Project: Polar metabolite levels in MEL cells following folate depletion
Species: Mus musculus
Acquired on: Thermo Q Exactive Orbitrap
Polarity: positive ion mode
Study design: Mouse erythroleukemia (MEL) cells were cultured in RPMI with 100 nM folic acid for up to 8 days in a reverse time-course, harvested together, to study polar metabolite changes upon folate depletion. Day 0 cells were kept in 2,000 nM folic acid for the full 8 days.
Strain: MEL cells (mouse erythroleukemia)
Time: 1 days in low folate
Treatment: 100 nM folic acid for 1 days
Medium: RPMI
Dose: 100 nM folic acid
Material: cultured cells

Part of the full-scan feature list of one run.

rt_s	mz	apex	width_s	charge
8	74.096	1.1e7	16	-
11	74.097	8.8e6	6	-
32	74.096	7.5e6	21	-
41	74.096	5.3e6	6	-
55	74.096	4.3e6	15	-
75	118.086	2.8e6	15	-
95	838.557	3.0e6	7	1
95	385.273	2.5e6	6	1
95	339.289	2.5e6	6	1
95	884.541	1.9e6	6	1
95	577.518	1.6e6	7	1
95	836.542	1.6e6	9	1
95	834.529	1.2e6	7	1
95	812.543	8.6e5	10	1
96	81.393	2.4e6	7	-
96	84.284	2.4e6	6	-
96	930.425	1.8e6	7	1
96	810.528	1.5e6	9	1
96	885.366	1.4e6	7	-
96	902.573	1.3e6	9	1
96	904.589	1.2e6	9	1
96	625.518	9.4e5	6	-
96	784.513	9.2e5	9	1
96	762.528	9.1e5	9	1
96	786.524	9.0e5	14	-
96	808.513	8.6e5	6	1
98	832.584	1.2e7	11	1
98	764.519	2.9e6	14	1
98	830.568	2.5e6	10	1
98	902.393	2.5e6	7	1
98	790.535	2.0e6	11	1
98	742.536	1.8e6	14	-
98	792.551	1.4e6	14	1
98	610.183	1.2e6	10	1
98	750.538	1.2e6	10	1
98	82.955	1.1e6	6	-
98	880.585	1.1e6	10	1
98	854.567	9.4e5	9	1
98	78.279	8.4e5	6	-
98	391.284	1.4e7	10	1
98	536.165	1.6e6	7	1
99	758.567	1.0e8	16	1
99	786.598	8.1e7	16	1
99	784.583	2.9e7	14	1
99	808.583	1.9e7	13	1
99	782.567	1.5e7	14	1
99	806.568	1.3e7	11	1
99	436.341	1.1e7	10	1
99	746.568	1.1e7	17	1
99	810.598	9.4e6	13	1
99	834.598	8.6e6	13	1
99	780.552	7.8e6	14	1
99	768.588	5.5e6	14	1
99	766.536	5.2e6	13	1
99	794.603	5.0e6	13	1
99	84.285	4.7e6	6	-
99	792.588	3.7e6	13	1
99	812.613	3.6e6	14	1
99	740.522	3.4e6	16	1
99	754.536	3.3e6	14	1
99	804.552	2.8e6	11	1
99	766.572	2.4e6	14	1
99	768.550	2.3e6	17	1
99	778.537	2.2e6	11	1
99	796.618	2.1e6	19	1
99	84.396	2.0e6	7	-
99	738.505	1.7e6	13	1
99	820.619	1.7e6	11	1
99	716.521	1.6e6	16	1
99	818.604	1.3e6	11	1
99	87.175	1.2e6	10	-
99	802.593	1.2e6	11	1
99	856.582	1.2e6	11	1
99	794.566	9.2e5	10	1
99	796.582	9.0e5	9	-
99	729.525	8.4e5	11	-
100	760.582	1.2e8	17	1
100	732.552	1.2e8	16	1
100	746.604	3.2e7	21	1
100	730.537	2.6e7	16	1
100	704.521	2.3e7	14	1
100	744.589	1.8e7	17	1
100	706.536	1.4e7	16	-
100	772.619	1.2e7	20	1
100	756.552	1.2e7	14	1
100	772.583	9.2e6	16	1
100	770.603	7.6e6	16	1
100	81.394	5.5e6	6	-
100	744.553	5.5e6	14	1
100	84.509	5.2e6	14	-
100	718.537	5.2e6	17	1
100	814.630	2.9e6	20	1
100	742.573	2.6e6	16	1
100	84.620	2.5e6	16	-
100	81.505	2.3e6	16	-
100	149.023	2.2e6	13	-
100	770.567	1.8e6	14	1
100	87.511	1.7e6	16	-
100	775.638	1.7e6	20	1
100	708.543	1.6e6	14	-
100	82.955	1.4e6	9	-
100	84.283	1.3e6	9	-
100	81.170	1.2e6	14	-
100	774.561	1.1e6	13	1
100	78.279	1.0e6	7	-
100	691.545	9.1e5	14	-
102	718.573	2.2e7	16	1
102	716.558	2.6e6	16	1
102	702.506	2.0e6	11	1
102	800.614	1.4e6	14	1
102	724.526	1.3e6	16	-
102	431.384	1.1e6	15	1
102	81.392	1.1e6	6	-
102	79.841	9.4e5	9	-
102	690.505	9.4e5	13	1
102	837.616	9.0e5	13	1
102	804.608	8.4e5	14	1
103	399.250	1.2e7	10	1
103	678.505	7.5e6	14	1
103	707.540	5.5e6	16	-
103	444.308	3.8e6	11	1
103	776.579	3.6e6	13	1
103	763.593	2.8e6	20	-
103	703.573	2.4e6	24	-
103	690.541	1.8e6	17	-
103	676.489	1.7e6	14	1
103	728.521	1.6e6	11	-
103	775.601	1.4e6	14	-
103	748.546	1.3e6	13	1
103	692.521	1.2e6	16	1
103	721.589	8.7e5	23	-
105	408.368	4.7e6	15	1
105	692.557	3.1e6	19	1
105	774.633	2.9e6	29	-
105	733.589	1.4e6	13	-
105	434.383	1.3e6	11	1
105	701.557	1.2e6	13	-
105	811.664	1.0e6	23	1
105	421.317	1.9e7	13	1
105	376.259	7.2e6	13	1
106	393.285	3.8e7	13	1
106	436.399	4.7e6	19	1
106	449.348	3.7e6	13	1
106	391.341	1.8e6	16	1
106	462.415	1.1e6	16	-
108	704.578	8.9e5	29	-
109	299.161	1.8e6	8	-
109	423.323	8.9e5	10	1
109	380.336	8.5e5	15	-
110	344.219	8.8e5	7	1
112	228.149	2.7e6	9	1
112	510.392	1.2e6	17	-
113	522.355	1.2e7	16	1
113	524.371	6.3e6	19	1
113	84.507	1.2e6	27	-
113	480.308	1.1e6	13	1
115	508.376	2.5e6	17	1
115	288.289	1.1e6	20	1
116	228.195	2.9e6	22	-
116	331.204	2.0e6	10	-
116	273.253	1.6e6	20	1
116	158.154	1.0e6	20	-
116	454.292	8.5e5	17	1
116	264.180	1.2e6	7	-
118	496.339	2.4e7	16	1
118	482.360	7.2e6	16	1
118	494.324	4.5e6	14	1
118	217.107	3.3e6	9	1
118	236.149	1.5e6	7	-
118	219.122	1.4e6	7	-
118	113.060	1.4e6	7	-
118	234.133	1.3e6	9	-
118	520.338	1.3e6	17	-
118	262.164	8.6e5	8	-
118	813.682	8.6e5	56	1
118	272.131	2.3e6	9	1
118	468.308	2.3e6	15	1
118	251.185	1.1e6	9	-
119	163.133	1.0e6	10	-
119	220.133	8.9e5	10	-
119	275.269	2.0e6	9	1
121	230.211	4.2e6	10	1
122	113.107	3.2e6	10	-
122	216.196	1.5e6	10	-
122	301.284	9.2e5	13	1
122	476.306	1.0e6	10	1
123	343.295	1.5e6	12	1
123	432.280	1.4e6	8	1
125	244.190	1.3e7	9	1
125	289.248	1.2e7	7	1
125	226.180	8.6e6	9	1
125	146.118	1.5e6	9	-
125	180.102	1.0e6	9	-
126	300.289	3.9e6	20	-
126	388.254	1.7e6	7	1
127	286.164	2.2e6	7	1
128	193.143	9.4e5	7	-
129	344.227	2.1e6	7	1
129	135.102	1.5e6	7	-
129	275.232	1.3e6	6	1
